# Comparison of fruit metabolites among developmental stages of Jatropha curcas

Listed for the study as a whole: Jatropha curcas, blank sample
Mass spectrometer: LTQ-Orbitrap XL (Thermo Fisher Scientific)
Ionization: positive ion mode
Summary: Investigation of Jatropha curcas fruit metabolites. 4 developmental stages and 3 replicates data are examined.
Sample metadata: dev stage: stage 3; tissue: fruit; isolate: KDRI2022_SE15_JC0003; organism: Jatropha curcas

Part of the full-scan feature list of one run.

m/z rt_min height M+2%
102.091 49.76 6.5e5 -
102.092 50.28 5.0e5 -
609.281 50.46 2.7e6 7
1123.679 50.46 1.1e6 21
607.292 50.64 6.2e5 7
338.342 51.29 7.4e6 -
339.345 51.40 1.8e6 -
284.295 52.03 4.9e5 -
235.181 54.58 1.1e7 -
378.035 54.58 4.1e6 -
593.276 55.32 9.1e5 7
376.038 55.53 4.4e6 -
380.033 55.53 1.4e6 10
379.039 55.53 7.0e5 -
282.279 56.14 9.3e5 2
